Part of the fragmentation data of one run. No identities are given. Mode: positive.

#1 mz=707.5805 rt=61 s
155.069 18
309.282 16
459.281 11
461.803 11
622.423 11
651.431 13
652.427 12
679.466 12
705.574 20
707.580 999

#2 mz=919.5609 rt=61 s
503.243 214
518.229 199
536.239 212
563.265 202
579.262 226
580.262 174
607.253 217
639.280 159
917.577 385
919.560 999

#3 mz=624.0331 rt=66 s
331.955 56
393.970 28
413.979 32
415.968 31
455.992 43
475.987 55
477.990 40
540.007 111
558.015 39
622.028 999

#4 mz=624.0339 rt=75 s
331.952 38
351.957 33
393.970 55
415.969 35
455.980 37
475.999 38
477.987 44
540.006 103
558.011 40
622.029 999

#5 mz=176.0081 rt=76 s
101.006 125
107.000 109
116.005 999
117.007 160
125.009 336
137.000 483
138.002 70
146.006 841
147.031 82
148.003 106

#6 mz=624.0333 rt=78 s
289.942 37
393.968 65
413.976 39
455.987 45
475.994 60
477.992 41
540.005 153
558.018 75
622.029 999
624.031 42

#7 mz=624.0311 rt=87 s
269.939 40
351.956 66
393.969 53
415.977 61
455.989 66
475.994 74
477.987 45
540.010 113
622.029 999
624.035 56

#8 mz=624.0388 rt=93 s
289.940 70
353.955 46
393.970 75
415.972 46
455.987 44
475.997 80
477.995 52
540.008 115
558.017 63
622.028 999

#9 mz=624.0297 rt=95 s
291.938 36
331.950 61
351.956 68
393.968 103
455.981 37
475.991 86
477.988 81
540.007 89
622.028 999
624.031 62

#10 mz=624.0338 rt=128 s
331.948 62
393.970 64
413.974 46
455.989 49
475.996 48
477.991 79
540.006 139
558.013 61
622.030 999
622.122 46

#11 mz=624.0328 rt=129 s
269.935 42
331.949 82
393.966 70
415.967 38
455.990 55
457.981 37
475.997 45
477.986 49
540.005 145
622.029 999

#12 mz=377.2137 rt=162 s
375.145 102
375.192 130
377.215 999

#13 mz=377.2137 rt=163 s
223.055 69
237.109 55
375.142 137
375.197 328
377.213 999

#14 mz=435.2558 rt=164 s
135.078 70
137.094 71
179.072 77
271.150 45
433.236 87
435.256 999

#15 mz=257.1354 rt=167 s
148.035 39
179.107 48
181.068 62
197.117 130
209.121 35
219.099 68
255.121 100
257.136 999

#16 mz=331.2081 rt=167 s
149.057 28
161.101 33
163.073 25
184.114 18
193.053 28
253.111 21
298.130 19
329.161 18
329.191 60
331.208 999

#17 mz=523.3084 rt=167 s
417.124 38
521.292 137
523.308 999

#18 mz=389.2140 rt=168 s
145.100 34
147.077 37
149.023 53
149.095 32
167.031 32
185.115 30
289.167 32
327.198 33
373.220 43
389.215 999

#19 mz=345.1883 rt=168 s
105.069 70
137.058 79
142.162 141
163.113 79
183.078 78
185.115 429
198.120 69
287.149 73
327.178 79
345.190 999

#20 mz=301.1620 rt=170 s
129.072 34
161.100 39
187.118 37
209.118 30
282.191 30
285.118 41
299.105 31
299.146 133
299.176 32
301.162 999

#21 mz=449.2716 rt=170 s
137.100 30
141.052 29
301.110 35
303.139 32
334.193 34
431.261 86
432.264 34
447.214 61
447.255 197
449.271 999

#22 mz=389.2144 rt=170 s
135.042 48
149.023 148
167.033 56
233.091 56
235.139 49
317.193 67
387.169 56
387.197 113
387.230 67
389.214 999

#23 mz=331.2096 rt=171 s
105.074 16
142.161 12
254.096 13
256.261 9
271.176 11
281.091 9
301.123 14
315.186 9
329.194 113
331.210 999

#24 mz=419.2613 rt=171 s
109.099 55
152.078 57
163.038 60
237.149 77
300.273 95
300.775 59
401.207 58
417.202 81
417.247 86
419.262 999

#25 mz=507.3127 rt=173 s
202.113 46
241.140 50
262.111 65
312.078 56
312.149 47
372.083 101
432.081 112
489.304 41
505.293 92
507.313 999

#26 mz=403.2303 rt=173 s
105.072 71
142.159 53
215.126 56
227.177 43
273.169 98
303.183 53
386.203 48
388.236 47
401.214 73
403.230 999

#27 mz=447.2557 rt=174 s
142.159 74
172.094 80
257.126 73
347.199 75
375.236 62
385.254 57
431.256 72
445.219 89
445.275 173
447.256 999

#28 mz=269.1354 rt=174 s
119.085 74
122.097 62
123.083 69
142.120 52
167.091 81
172.099 51
250.068 45
254.086 45
267.159 61
269.136 999

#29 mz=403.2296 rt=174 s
149.061 60
175.114 86
269.121 99
273.164 146
331.211 121
345.188 127
387.225 68
401.204 154
401.242 96
403.228 999

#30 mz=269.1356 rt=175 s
105.069 137
133.032 93
142.085 58
143.091 133
161.129 92
165.056 53
189.125 59
254.080 92
267.122 114
269.135 999

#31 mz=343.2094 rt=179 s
131.088 68
133.067 98
151.075 131
193.052 89
269.116 277
270.119 119
271.127 73
327.172 70
341.192 130
343.208 999

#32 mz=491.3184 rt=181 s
136.064 50
175.076 71
191.127 69
230.121 75
476.271 62
488.201 61
488.293 332
489.231 57
489.304 300
491.318 999

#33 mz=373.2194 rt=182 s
105.070 8
133.074 6
143.092 6
151.071 6
211.115 8
241.121 17
299.186 12
313.199 14
371.203 221
373.220 999

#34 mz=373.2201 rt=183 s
105.069 12
241.125 17
242.127 21
313.199 23
314.201 7
355.205 8
357.189 8
371.204 266
371.366 8
373.220 999

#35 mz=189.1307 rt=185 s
97.103 40
105.034 390
106.037 47
133.066 41
137.134 40
144.079 43
145.100 52
159.075 39
187.119 51
189.130 999

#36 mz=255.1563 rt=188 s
101.059 36
128.063 40
169.102 40
172.095 34
181.063 32
182.072 86
224.085 54
225.092 57
253.085 596
255.156 999

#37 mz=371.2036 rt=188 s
109.099 77
137.060 65
157.102 80
189.137 62
241.122 75
255.159 60
277.174 62
351.217 69
369.165 78
371.203 999

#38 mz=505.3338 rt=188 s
199.161 41
241.120 56
261.114 45
407.163 46
487.271 76
503.223 64
503.281 125
505.334 999

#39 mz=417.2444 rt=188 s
130.161 47
135.079 99
189.130 45
226.110 46
273.168 48
313.194 67
371.240 162
415.166 56
415.230 155
417.245 999

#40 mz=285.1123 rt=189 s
121.065 183
137.060 249
149.059 999
150.065 126
151.058 52
193.099 66
196.088 57
198.100 55
241.119 65
285.114 367

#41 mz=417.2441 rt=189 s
159.121 32
217.071 33
221.115 52
227.117 33
313.191 39
371.245 132
372.249 37
415.225 132
417.246 999

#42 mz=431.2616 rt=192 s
225.090 14
237.106 12
245.092 13
271.151 9
329.154 13
357.222 9
371.240 25
372.241 13
429.245 154
431.261 999

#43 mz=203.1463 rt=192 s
104.975 40
105.038 44
116.053 45
119.049 45
133.067 45
137.131 41
151.145 65
186.101 44
201.130 145
203.147 999

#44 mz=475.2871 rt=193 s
105.033 57
147.043 69
251.140 61
279.096 65
299.199 51
357.220 60
393.212 51
472.257 51
473.268 235
475.286 999

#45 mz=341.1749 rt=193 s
107.049 163
135.081 483
145.100 61
161.093 50
173.096 999
174.099 155
209.119 348
210.121 79
240.230 47
341.176 72

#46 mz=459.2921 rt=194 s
149.059 35
287.142 33
359.165 34
389.165 21
401.254 27
407.186 34
413.114 27
417.247 117
457.203 29
459.292 999

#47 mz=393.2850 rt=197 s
107.050 69
135.080 742
143.106 263
157.124 96
201.148 196
209.117 268
227.084 999
228.087 91
229.080 79
237.127 88

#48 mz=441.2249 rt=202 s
113.059 50
149.066 46
161.117 38
202.146 48
209.154 74
227.145 42
269.171 47
276.722 40
409.226 40
441.224 999

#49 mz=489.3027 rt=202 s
136.085 21
277.178 17
334.139 16
371.248 12
413.271 12
429.287 37
473.193 13
487.287 150
487.557 15
489.303 999

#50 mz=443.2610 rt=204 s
158.159 18
229.162 23
243.102 19
269.173 22
273.145 22
371.241 27
387.236 23
441.186 28
441.224 124
443.261 999

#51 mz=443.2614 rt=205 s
228.064 27
229.160 43
339.124 24
371.236 56
387.244 33
441.219 92
441.330 23
443.261 999

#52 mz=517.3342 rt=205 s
121.063 30
172.169 39
279.091 41
389.174 61
419.063 47
475.287 81
514.254 35
515.260 38
515.306 61
517.334 999

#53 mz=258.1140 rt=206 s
136.074 135
137.081 344
150.088 327
152.069 279
169.072 134
178.120 282
179.128 281
194.115 285
211.117 180
258.114 999

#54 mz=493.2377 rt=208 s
135.078 95
137.081 118
150.089 173
179.127 79
211.115 82
241.116 84
258.113 999
259.117 230
327.159 199
493.234 121

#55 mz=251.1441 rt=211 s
130.159 151
131.159 54
170.919 40
172.169 999
173.172 309
194.122 44
219.144 39
249.130 85
251.143 224

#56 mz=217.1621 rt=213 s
105.036 56
105.070 77
111.117 83
119.052 45
143.084 68
158.078 63
158.153 124
177.094 46
215.146 68
217.161 999

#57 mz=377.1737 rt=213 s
147.044 74
149.056 59
180.092 106
213.126 52
223.112 59
224.081 53
239.107 52
269.117 999
270.122 180
375.159 97

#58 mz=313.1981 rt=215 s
149.058 142
172.084 107
180.089 118
211.075 114
241.121 107
268.130 95
269.118 236
270.123 93
271.147 92
313.198 999

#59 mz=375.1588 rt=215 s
185.092 100
187.097 158
195.115 107
208.087 120
223.109 107
269.117 999
270.117 167
373.148 214
373.230 110
375.158 405

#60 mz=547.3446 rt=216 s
149.057 18
283.149 19
297.183 28
330.233 19
461.283 23
545.184 20
545.328 146
547.346 999

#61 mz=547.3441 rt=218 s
135.082 21
217.163 37
304.091 29
364.107 21
487.316 27
545.094 20
545.197 20
545.327 92
545.420 22
547.344 999

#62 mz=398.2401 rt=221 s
135.078 84
147.082 47
149.061 47
149.095 57
173.100 47
209.115 53
221.118 36
351.221 29
359.123 30
398.239 999

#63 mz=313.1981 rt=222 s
121.100 66
149.060 82
269.114 60
276.204 47
280.921 67
311.222 270
313.198 999

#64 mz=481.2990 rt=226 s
135.082 54
157.122 41
209.117 79
221.118 56
237.119 70
267.167 770
268.169 126
407.263 91
465.340 47
481.299 999

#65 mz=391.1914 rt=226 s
135.081 585
136.084 136
149.022 180
173.099 137
209.117 890
210.116 151
221.116 428
269.117 999
270.120 210
389.174 314

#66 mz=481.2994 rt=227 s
135.080 170
157.123 174
209.117 87
215.164 85
267.167 700
268.170 96
303.232 72
407.265 115
465.340 131
481.298 999

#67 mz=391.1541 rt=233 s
135.044 949
135.079 340
147.044 808
149.060 720
209.116 378
241.088 244
269.117 223
283.098 213
389.138 250
391.155 999

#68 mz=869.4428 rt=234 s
437.194 999
438.197 276
439.196 82
440.201 23
453.166 262
454.169 85
455.165 55
455.254 27
456.188 28

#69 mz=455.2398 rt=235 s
135.081 80
219.136 236
238.094 71
253.123 60
255.131 68
269.115 67
279.199 87
286.146 75
453.168 111
455.239 999

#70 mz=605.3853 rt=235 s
437.193 59
545.368 46
603.368 256
605.384 999

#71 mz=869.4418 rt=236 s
209.116 43
433.257 34
437.193 999
438.197 266
439.193 33
453.166 113
454.171 61
455.159 36
455.208 34
457.256 36

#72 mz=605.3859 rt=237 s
603.373 176
605.386 999

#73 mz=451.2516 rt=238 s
135.082 336
149.056 89
209.119 323
237.121 999
238.125 187
251.201 81
265.180 231
279.195 235
433.258 116
451.253 160

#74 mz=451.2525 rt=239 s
135.080 73
209.117 46
216.139 22
237.122 999
238.124 185
265.180 23
451.252 158

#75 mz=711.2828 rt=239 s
169.045 26
341.125 48
367.140 32
371.168 21
393.150 20
437.194 33
438.200 20
513.194 52
539.208 59
711.283 999

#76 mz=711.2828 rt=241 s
111.080 30
199.097 29
341.116 76
367.139 67
393.149 36
437.195 45
513.193 94
539.212 68
540.216 34
711.284 999

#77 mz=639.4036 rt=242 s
211.142 117
237.120 163
353.251 71
379.232 93
380.232 39
407.257 37
425.272 999
426.276 243
427.277 47
639.404 805

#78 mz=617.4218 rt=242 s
143.118 707
144.121 72
169.096 96
189.159 387
215.140 96
311.209 345
357.249 375
403.291 999
404.294 328
405.297 80

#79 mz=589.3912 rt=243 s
374.144 61
547.340 44
548.336 38
589.392 999

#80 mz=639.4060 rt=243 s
211.142 116
237.121 111
353.253 33
379.230 83
407.263 34
425.274 999
426.277 225
427.277 31
639.406 916

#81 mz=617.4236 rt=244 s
143.118 585
144.120 55
169.096 58
189.160 357
215.138 62
311.208 195
357.251 199
403.292 999
404.295 222
617.420 46

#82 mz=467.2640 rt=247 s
137.058 162
141.054 198
145.105 89
249.183 54
277.179 999
278.184 154
295.190 115
435.233 299
436.244 80
467.263 615

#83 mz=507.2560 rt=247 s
147.045 54
149.058 85
241.092 38
241.123 55
277.179 56
331.206 37
475.231 46
491.197 47
492.189 66
507.257 999

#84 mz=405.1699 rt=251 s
135.043 66
147.044 884
148.047 87
149.059 654
150.062 79
241.121 78
269.117 123
283.096 191
284.099 70
405.170 999

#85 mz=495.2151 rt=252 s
135.079 100
147.043 288
239.110 147
241.122 170
255.100 243
267.099 149
269.118 176
375.155 242
387.163 102
495.216 999

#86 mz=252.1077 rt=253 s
105.069 42
116.052 447
117.053 44
118.050 34
140.140 28
172.115 999
173.117 133
174.114 77
177.166 28
197.117 39

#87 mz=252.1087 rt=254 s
116.053 392
117.056 25
118.048 40
133.062 32
140.141 42
149.061 30
172.115 999
173.118 119
174.112 33
197.119 66

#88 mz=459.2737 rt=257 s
135.082 113
147.080 245
161.092 48
173.092 83
191.107 999
192.111 79
229.230 73
309.206 159
310.208 67
323.169 87

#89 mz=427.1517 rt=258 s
205.088 61
215.142 66
269.118 53
425.230 253
427.153 999

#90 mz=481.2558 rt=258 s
121.064 70
130.157 121
137.061 103
149.058 158
219.029 67
229.227 102
241.122 103
251.207 212
405.170 166
481.255 999

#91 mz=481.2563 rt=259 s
136.083 61
149.059 62
172.097 74
220.083 57
229.227 104
251.211 213
252.214 63
254.101 82
269.116 77
481.256 999

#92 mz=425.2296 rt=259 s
173.097 34
269.117 73
270.124 40
425.229 999

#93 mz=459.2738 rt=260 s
130.158 80
135.080 76
147.079 91
191.107 999
192.110 232
229.226 112
253.144 67
309.205 116
323.166 81
324.166 66

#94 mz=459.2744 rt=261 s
135.079 487
147.080 196
148.082 97
173.095 138
191.107 999
192.110 360
221.118 94
229.235 168
305.148 108
323.161 159

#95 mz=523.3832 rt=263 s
117.089 103
135.082 105
139.135 520
140.141 138
157.122 333
172.116 168
173.117 127
269.117 121
274.091 999
275.093 95

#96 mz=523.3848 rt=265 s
116.052 70
139.135 361
140.143 233
157.121 131
239.108 77
274.091 999
275.093 92
276.093 91
373.149 74
493.196 70

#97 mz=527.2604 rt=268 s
135.042 148
139.137 207
147.045 154
255.101 140
274.089 590
276.092 136
493.207 228
494.209 146
525.222 144
527.260 999

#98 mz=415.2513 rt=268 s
119.083 74
135.079 317
147.080 210
191.106 999
192.110 176
227.083 238
228.084 62
229.078 107
265.180 111
413.171 90

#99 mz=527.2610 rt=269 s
135.044 89
135.080 216
139.137 270
147.044 94
209.117 195
274.090 503
493.195 195
494.205 93
525.225 100
527.261 999

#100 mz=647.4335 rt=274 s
135.081 115
274.096 53
385.212 38
397.217 101
419.225 38
616.707 36
645.236 51
647.434 999

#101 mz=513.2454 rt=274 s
149.058 656
172.093 674
254.099 686
255.106 656
269.115 974
271.174 656
279.177 625
377.171 932
494.198 717
511.214 999

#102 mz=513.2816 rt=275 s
255.104 78
267.173 60
377.172 63
389.175 127
390.143 51
493.193 90
511.220 93
511.275 69
511.309 110
513.283 999

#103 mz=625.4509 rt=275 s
143.107 284
145.122 145
157.124 236
201.147 173
317.234 115
331.953 123
455.984 103
540.007 192
622.026 999
623.030 246

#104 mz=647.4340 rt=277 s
135.080 46
143.107 17
149.059 11
201.152 14
605.383 30
606.387 25
607.395 14
644.480 24
645.476 12
647.435 999

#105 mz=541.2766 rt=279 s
116.056 86
135.047 87
191.108 73
265.176 83
269.115 89
274.089 69
283.134 121
302.120 80
523.391 93
541.275 999

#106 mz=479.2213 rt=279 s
135.082 112
227.106 87
237.087 69
237.112 185
238.103 79
241.122 205
265.179 85
371.161 75
401.139 81
479.219 999

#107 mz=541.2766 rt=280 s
135.080 88
149.058 76
157.123 80
254.096 95
269.117 97
291.191 107
301.119 66
341.105 73
539.281 92
541.276 999

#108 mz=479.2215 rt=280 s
103.039 128
121.065 129
135.080 211
225.123 118
237.111 249
238.102 116
239.105 139
241.123 279
265.178 177
479.222 999

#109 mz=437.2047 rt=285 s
107.048 151
134.097 93
135.080 490
149.061 49
209.116 287
227.083 999
228.084 61
229.080 371
230.082 118
359.214 51

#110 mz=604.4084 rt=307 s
135.078 435
562.364 129
585.283 151
586.286 176
604.408 999

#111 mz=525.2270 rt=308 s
121.066 140
135.080 226
147.045 184
149.059 597
150.063 132
267.106 150
269.117 999
270.120 311
301.141 324
389.177 331

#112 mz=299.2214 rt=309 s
101.060 74
111.044 136
129.055 89
147.118 54
169.082 138
187.097 109
188.101 57
239.240 80
257.250 113
299.221 999

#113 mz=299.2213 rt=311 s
101.060 77
105.070 50
111.044 173
129.053 94
181.048 81
187.094 51
240.996 50
242.983 53
257.243 50
299.220 999

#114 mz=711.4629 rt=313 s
211.143 113
237.120 76
309.177 127
338.263 68
379.231 77
425.275 493
426.280 94
497.330 618
498.335 308
711.461 999

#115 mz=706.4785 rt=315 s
143.119 77
555.236 66
599.268 63
702.509 75
703.359 68
706.480 999

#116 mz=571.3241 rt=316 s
133.066 76
135.081 88
172.096 90
254.098 133
267.104 48
339.214 185
340.221 44
571.324 999

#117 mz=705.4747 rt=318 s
147.078 19
157.119 25
321.168 30
365.156 24
393.266 20
663.421 30
703.521 22
705.475 999

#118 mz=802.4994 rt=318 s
481.255 111
482.257 149
484.259 71
798.536 95
799.541 80
802.499 999

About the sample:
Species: Cyanobacteria
Acquired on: maXis
Data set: Cyanobacteria Plate 32 33 34
